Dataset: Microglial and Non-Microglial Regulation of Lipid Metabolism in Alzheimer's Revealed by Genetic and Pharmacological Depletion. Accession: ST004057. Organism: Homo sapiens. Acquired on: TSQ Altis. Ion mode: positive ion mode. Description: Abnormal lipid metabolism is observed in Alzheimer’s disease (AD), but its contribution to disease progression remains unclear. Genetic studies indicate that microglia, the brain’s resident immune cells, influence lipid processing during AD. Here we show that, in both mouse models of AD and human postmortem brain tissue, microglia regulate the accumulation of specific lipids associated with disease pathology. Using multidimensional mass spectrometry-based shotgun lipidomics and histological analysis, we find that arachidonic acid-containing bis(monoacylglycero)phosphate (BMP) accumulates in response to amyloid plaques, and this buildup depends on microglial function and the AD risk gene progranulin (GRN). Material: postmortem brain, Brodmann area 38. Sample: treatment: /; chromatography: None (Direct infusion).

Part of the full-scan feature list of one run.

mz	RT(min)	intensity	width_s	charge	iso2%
559.8	0.25	2.5e5	7	-	-
852.1	0.27	4.1e5	10	-	-
879.6	0.27	3.7e5	24	-	-
868.8	0.27	3.6e5	32	-	-
951.6	0.27	3.4e5	10	-	-
881.3	0.28	4.6e5	6	-	-
530.6	0.28	4.5e5	18	-	-
842.9	0.28	4.4e5	9	-	-
717.1	0.28	3.7e5	17	-	-
859.9	0.28	3.5e5	12	-	-
982.7	0.28	3.2e5	19	-	-
952.1	0.28	3.1e5	36	-	-
987.8	0.28	3.1e5	35	-	-
643.9	0.30	4.8e5	11	-	-
843.6	0.30	3.8e5	17	-	-
957.0	0.30	3.6e5	11	-	-
939.5	0.30	3.5e5	19	-	-
955.7	0.30	3.3e5	48	-	-
989.8	0.30	3.1e5	25	-	-
976.6	0.30	2.7e5	13	-	-
982.3	0.32	2.6e5	9	-	-
922.0	0.33	4.8e5	7	-	-
568.9	0.33	4.1e5	15	-	-
973.2	0.33	3.6e5	25	1	-
859.1	0.33	2.9e5	16	-	-
999.4	0.33	2.6e5	6	-	-
509.1	0.35	4.1e5	44	-	-
826.6	0.35	4.1e5	43	-	-
886.3	0.35	3.9e5	285	-	-
912.3	0.35	3.4e5	14	-	-
959.3	0.35	3.4e5	7	-	-
969.5	0.35	3.2e5	28	-	-
988.4	0.35	2.6e5	10	-	-
584.6	0.37	4.7e5	15	-	-
560.2	0.37	3.9e5	10	-	-
557.8	0.37	2.9e5	5	-	-
941.4	0.38	4.0e5	11	-	-
550.0	0.38	3.9e5	16	-	-
879.0	0.38	3.5e5	7	-	-
961.0	0.38	3.5e5	9	-	-
